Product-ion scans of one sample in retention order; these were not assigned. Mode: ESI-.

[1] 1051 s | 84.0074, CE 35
53.9931:91 60.7088:86 66.5314:100 69.0559:85 70.6023:77 72.7826:77

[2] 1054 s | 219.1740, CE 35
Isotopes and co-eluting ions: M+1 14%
219.0839:1 219.1740:100 219.2200:1 219.2524:1 219.2729:1

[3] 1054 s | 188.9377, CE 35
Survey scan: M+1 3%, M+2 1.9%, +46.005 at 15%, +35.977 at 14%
56.9942:69 59.9837:13 82.9731:2 86.0294:2 99.0412:3 114.9632:13 148.9601:5 162.9588:3 188.9376:100

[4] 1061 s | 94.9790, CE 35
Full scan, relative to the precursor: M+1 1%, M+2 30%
76.9684:100 94.9789:84

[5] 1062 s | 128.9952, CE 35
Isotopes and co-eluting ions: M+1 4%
58.9923:67 59.0123:6 68.9941:61 83.8687:4 85.0278:15 95.0564:3 96.9269:3 100.1261:4 117.0852:4 128.9951:100

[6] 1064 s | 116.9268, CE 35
53.9762:1 59.0122:2 60.9915:31 71.0485:2 72.9680:12 73.0279:21 74.0906:2 74.9921:2 81.9041:2 99.0071:2 99.9241:17 100.9248:2 116.9268:100

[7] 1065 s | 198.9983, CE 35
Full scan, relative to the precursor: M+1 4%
58.9923:21 68.9941:30 78.9574:3 128.9951:100 146.9857:16 154.9589:6 176.9403:4

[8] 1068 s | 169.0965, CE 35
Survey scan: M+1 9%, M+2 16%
58.9785:6 73.0013:7 125.0953:22 142.1223:7 169.0967:100

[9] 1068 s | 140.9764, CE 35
56.9942:10 60.9914:5 74.9921:100 75.9929:12 122.9656:4 140.9765:2

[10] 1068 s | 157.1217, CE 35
74.9919:4 85.0645:2 90.9697:100 113.0589:6 133.0160:3 157.1217:66

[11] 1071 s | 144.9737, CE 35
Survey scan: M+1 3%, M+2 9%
56.9942:100 60.9915:14 83.0485:6 99.0412:5 100.9243:4 100.9837:17 101.0590:7

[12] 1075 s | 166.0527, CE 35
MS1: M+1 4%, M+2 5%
56.9941:1 60.9915:5 68.9941:12 79.9556:37 80.9635:2 122.9657:16 140.9763:10 166.0525:100

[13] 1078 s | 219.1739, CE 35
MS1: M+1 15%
219.0941:1 219.1739:100 219.2181:1 219.2660:1

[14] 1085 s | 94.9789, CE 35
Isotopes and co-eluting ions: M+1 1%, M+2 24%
76.9683:100 94.9789:83

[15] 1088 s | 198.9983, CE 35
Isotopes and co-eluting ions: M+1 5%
58.9923:19 68.9941:28 78.9573:2 128.9568:2 128.9952:100 146.9860:15

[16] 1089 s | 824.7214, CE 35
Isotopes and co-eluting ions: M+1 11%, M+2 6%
71.1059:24 155.8325:30 165.9222:37 166.0528:74 278.8734:32 328.1431:30 458.7712:30 612.7969:100 718.7568:35

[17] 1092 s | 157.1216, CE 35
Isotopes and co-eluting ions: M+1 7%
90.9697:71 113.0590:5 115.9134:2 157.1218:100

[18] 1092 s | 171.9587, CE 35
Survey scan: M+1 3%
55.9848:18 65.9945:40 72.9952:16 92.0574:24 154.9456:100 154.9584:82

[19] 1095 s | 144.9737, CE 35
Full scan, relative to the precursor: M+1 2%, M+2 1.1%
56.9942:100 60.9915:15 99.0410:5 100.9838:19

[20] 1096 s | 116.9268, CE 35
59.0122:5 60.9916:59 72.9681:20 73.0278:36 99.0068:4 99.9239:18 116.9268:100

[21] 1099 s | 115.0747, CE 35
51.0160:4 59.0124:5 68.9941:17 71.0122:100 71.0485:21 74.9920:9 115.0747:52

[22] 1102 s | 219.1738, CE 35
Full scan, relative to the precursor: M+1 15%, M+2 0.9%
219.0779:1 219.0981:1 219.1306:1 219.1388:1 219.1741:100 219.2590:1

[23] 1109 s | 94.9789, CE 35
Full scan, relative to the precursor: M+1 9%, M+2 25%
76.9684:100 94.9789:80

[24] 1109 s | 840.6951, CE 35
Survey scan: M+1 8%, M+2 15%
63.9391:68 95.8888:81 104.9384:75 612.7926:100 770.3271:82

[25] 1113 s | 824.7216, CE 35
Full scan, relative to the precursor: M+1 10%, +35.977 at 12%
57.4563:15 57.6701:16 60.6211:15 71.3412:17 73.4813:17 91.2434:100 104.9778:19 246.2950:20 291.0467:24

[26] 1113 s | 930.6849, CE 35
94.8555:77 153.0669:76 166.0535:100 222.0361:83 337.9779:87 399.9848:74

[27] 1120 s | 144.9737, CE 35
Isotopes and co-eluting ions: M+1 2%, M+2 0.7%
56.9943:100 60.9915:13 99.0412:5 100.9839:19

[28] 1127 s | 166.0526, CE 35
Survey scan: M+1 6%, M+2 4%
56.9942:3 60.9915:9 68.9941:23 79.9557:37 80.9636:3 122.0310:1 122.9658:29 140.9763:16 166.0525:100

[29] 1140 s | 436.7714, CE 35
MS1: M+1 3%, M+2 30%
72.9680:4 236.8596:100 254.8704:3

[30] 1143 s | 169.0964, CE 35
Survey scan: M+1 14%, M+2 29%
125.0955:13 126.8873:7 169.0964:100

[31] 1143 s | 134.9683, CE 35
60.9915:100 72.9681:68 78.9573:35 90.9699:36 94.9913:54 107.0484:10 109.9403:32

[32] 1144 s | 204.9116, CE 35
56.9942:87 59.9837:15 60.9919:2 72.9680:8 89.0978:2 99.0409:4 114.9632:18 120.1416:2 120.9703:3 130.9366:2 147.9772:2 174.8331:2 204.9116:100

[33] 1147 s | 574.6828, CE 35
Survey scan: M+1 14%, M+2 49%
60.9916:4 62.9283:3 89.0590:3 121.0974:3 236.8596:100 236.8820:7 352.8855:4 374.7720:12

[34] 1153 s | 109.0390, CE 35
74.0789:86 88.0516:97 90.9811:85 91.2445:100 94.4599:86 102.3355:77

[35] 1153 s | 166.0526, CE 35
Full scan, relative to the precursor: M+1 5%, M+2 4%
60.9914:1 68.9941:21 79.9557:37 80.9636:3 122.0310:1 122.9657:3 140.9765:1 166.0526:100

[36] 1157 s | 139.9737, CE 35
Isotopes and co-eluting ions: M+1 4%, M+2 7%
59.0652:3 60.9916:51 72.9682:14 74.9924:5 78.9573:8 95.9840:100 97.8549:3 115.0158:4

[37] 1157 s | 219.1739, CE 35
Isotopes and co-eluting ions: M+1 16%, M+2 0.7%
60.9915:4 156.9120:1 219.1740:100

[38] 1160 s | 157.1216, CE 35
53.9146:3 56.9941:5 60.9913:8 67.9515:3 72.9676:3 74.9921:70 75.9929:10 90.9696:12 96.1201:3 113.0590:6 157.1217:100

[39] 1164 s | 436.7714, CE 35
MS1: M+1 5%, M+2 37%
72.9678:4 236.8597:100 254.8712:5

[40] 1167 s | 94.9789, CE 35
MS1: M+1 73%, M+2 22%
76.9683:100 94.9789:80

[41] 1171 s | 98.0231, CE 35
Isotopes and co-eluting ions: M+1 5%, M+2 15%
55.9835:3 60.9915:6 63.4196:3 65.5144:3 77.4115:3 77.6888:3 86.5194:3 98.0230:100

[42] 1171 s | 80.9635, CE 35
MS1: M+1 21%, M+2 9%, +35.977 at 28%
51.9892:2 77.9466:3 80.9635:100

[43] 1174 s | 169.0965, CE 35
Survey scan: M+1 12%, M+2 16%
71.0122:12 125.0952:15 169.0968:100

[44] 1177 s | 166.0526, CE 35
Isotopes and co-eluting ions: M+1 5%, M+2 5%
68.9941:18 79.9557:38 80.9635:4 166.0526:100

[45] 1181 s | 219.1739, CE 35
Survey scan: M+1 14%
60.9915:1 219.1740:100

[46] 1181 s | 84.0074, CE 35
66.9716:100

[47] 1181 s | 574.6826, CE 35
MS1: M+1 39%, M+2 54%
60.9915:14 72.9681:6 86.0717:6 94.9543:5 104.1231:5 109.0251:5 116.9582:5 136.8675:6 236.8596:100 280.7677:5 336.8049:7 374.7724:20 392.6646:5 446.4105:6

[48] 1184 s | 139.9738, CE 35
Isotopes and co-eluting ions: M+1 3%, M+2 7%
57.9180:8 60.9916:66 72.9681:19 74.9922:30 78.9573:29 95.9840:100

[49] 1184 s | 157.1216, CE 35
60.9915:3 74.9921:56 75.9928:6 81.9997:2 82.9383:2 90.0477:2 90.9696:8 109.8664:2 113.0590:8 146.9307:2 157.1217:100

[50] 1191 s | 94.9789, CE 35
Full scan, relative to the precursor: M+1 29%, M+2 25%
76.9684:100 94.9789:81

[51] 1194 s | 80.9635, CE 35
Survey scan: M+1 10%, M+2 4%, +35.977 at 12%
66.9664:3 80.9634:100

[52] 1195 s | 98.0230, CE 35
60.9913:3 66.9591:3 68.9944:3 98.0230:100

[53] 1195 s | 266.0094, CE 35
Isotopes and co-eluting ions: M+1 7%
54.0768:2 59.9543:3 79.9559:3 166.0525:100 233.2433:4

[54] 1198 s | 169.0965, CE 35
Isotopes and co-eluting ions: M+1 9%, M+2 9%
61.0632:4 71.0122:7 79.9707:4 125.0958:10 161.9798:4 169.0965:100

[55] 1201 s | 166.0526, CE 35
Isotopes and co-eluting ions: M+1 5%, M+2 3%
60.9914:1 68.9941:12 79.9556:36 80.9634:3 122.9658:2 140.9763:1 166.0525:100

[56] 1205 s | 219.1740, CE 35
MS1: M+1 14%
78.9573:1 94.9912:1 219.1740:100

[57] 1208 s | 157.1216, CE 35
57.0323:3 61.9911:3 74.9921:77 75.9929:12 78.9572:3 90.9697:100 112.0282:3 113.0594:8 117.8704:3 157.1217:86

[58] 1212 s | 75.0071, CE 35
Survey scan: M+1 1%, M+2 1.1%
68.5401:2 72.3565:2 72.9914:5 73.0277:3 75.0071:100

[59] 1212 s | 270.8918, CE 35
71.9986:8 166.0528:23 252.8803:23 270.8902:100

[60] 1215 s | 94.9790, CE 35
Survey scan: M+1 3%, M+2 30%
58.9703:2 76.9684:100 94.9789:76

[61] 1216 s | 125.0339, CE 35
59.0090:45 80.1039:44 97.0279:52 125.0341:100

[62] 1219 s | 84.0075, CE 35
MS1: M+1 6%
64.3856:97 68.8171:94 80.1675:100

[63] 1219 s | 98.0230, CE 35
53.0956:3 68.9939:6 98.0230:100

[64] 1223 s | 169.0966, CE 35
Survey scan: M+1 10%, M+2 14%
94.9912:5 97.9010:6 108.0293:5 125.0955:16 169.0963:100

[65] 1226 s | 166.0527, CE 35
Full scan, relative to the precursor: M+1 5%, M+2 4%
60.9916:2 68.9941:11 79.9556:35 80.9635:3 122.9657:5 140.9761:3 166.0525:100

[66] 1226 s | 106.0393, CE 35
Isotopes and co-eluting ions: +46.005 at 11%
87.9238:31 103.9189:60 106.0392:100

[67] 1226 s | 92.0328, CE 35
73.0098:16 75.9886:13 92.0328:100

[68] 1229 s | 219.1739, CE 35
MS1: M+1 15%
78.9572:1 94.9912:1 219.1740:100

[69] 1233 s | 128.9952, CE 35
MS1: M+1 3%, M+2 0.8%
50.0305:3 58.0483:3 58.9923:71 59.0123:5 68.9941:80 74.0964:4 85.0279:15 85.0644:6 128.9951:100

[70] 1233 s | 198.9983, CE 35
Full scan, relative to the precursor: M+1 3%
58.9923:18 68.9941:21 78.9574:9 128.9950:100 130.9911:2 132.9823:2 146.9856:13 154.9582:11 172.9758:2

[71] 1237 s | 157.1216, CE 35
74.9921:16 75.9928:2 78.9574:4 90.9697:100 90.9933:2 113.0589:3 133.0161:2 157.1217:53

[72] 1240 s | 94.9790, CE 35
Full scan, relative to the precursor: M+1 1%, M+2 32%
58.9703:2 76.9684:100 94.9790:80

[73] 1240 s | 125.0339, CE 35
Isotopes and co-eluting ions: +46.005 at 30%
62.8916:43 73.0708:49 92.9963:52 125.0343:100

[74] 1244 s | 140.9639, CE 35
56.9942:4 74.9921:100 75.9929:7 122.9655:2 140.9637:3

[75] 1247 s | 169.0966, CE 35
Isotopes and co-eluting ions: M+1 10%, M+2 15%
52.0664:4 58.0282:4 71.0122:6 94.9916:9 102.9430:5 109.1426:5 125.0959:9 135.9774:5 169.0965:100

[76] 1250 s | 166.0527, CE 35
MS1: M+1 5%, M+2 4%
60.9914:1 68.9941:11 79.9556:37 80.9634:3 122.9658:5 140.9763:2 166.0526:100

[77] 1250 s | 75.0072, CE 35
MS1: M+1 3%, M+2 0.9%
72.9914:4 75.0071:100

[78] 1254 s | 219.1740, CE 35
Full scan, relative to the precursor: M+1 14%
78.9573:1 94.9911:1 219.1740:100

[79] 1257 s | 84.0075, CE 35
50.2284:53 53.8027:57 60.6050:63 68.8549:61 79.5719:100

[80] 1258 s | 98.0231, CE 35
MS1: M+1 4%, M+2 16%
51.6845:3 60.9916:5 62.2842:4 68.9636:3 98.0230:100

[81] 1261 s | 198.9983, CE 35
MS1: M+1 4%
58.9923:21 68.9941:26 74.9919:3 78.9573:9 128.9951:100 132.9824:3 146.9854:12 154.9579:14 176.9406:2

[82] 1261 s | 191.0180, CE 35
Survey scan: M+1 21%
73.0281:32 85.0279:49 87.0069:72 111.0070:100 164.9377:73

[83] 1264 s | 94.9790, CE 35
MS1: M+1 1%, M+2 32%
58.9703:3 76.9683:100 94.9790:83

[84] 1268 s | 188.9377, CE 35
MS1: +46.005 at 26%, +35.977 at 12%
54.0851:3 56.9943:74 59.9837:12 68.9210:4 99.0413:4 114.9631:15 148.9602:22 162.9583:5 181.9091:4 188.9375:100

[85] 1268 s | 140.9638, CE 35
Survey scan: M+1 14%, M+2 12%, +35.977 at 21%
56.9941:4 74.9921:100 75.9930:8 140.9636:3

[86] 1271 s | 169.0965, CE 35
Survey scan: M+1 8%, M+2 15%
94.9912:11 125.0952:12 142.1217:11 169.0965:100

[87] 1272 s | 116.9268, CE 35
59.0122:4 60.9915:58 72.9681:23 73.0279:24 74.9922:2 99.0069:4 99.9241:17 116.9268:100

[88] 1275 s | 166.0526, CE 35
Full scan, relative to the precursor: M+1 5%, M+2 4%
60.9916:1 68.9941:10 79.9556:37 80.9634:3 122.9656:4 140.9760:3 166.0524:100

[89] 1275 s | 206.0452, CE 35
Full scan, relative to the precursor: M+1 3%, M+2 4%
56.9942:6 74.9922:8 79.9557:7 140.9636:4 158.9749:2 166.0525:100 188.9377:8

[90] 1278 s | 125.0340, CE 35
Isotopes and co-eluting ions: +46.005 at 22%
69.0326:59 91.0982:55 125.0337:100

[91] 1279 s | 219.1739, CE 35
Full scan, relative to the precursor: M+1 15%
78.9573:1 94.9911:1 219.1739:100

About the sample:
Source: Mus musculus
Mass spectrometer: Thermo Q Exactive Orbitrap
Time: embryonic day 15
Genotype: wild type dam
Material: fetal brain
Treatment: 13C-glucose infusion of dam for 3 hours
Health: normal pregnancy (euglycemic)
Dataset: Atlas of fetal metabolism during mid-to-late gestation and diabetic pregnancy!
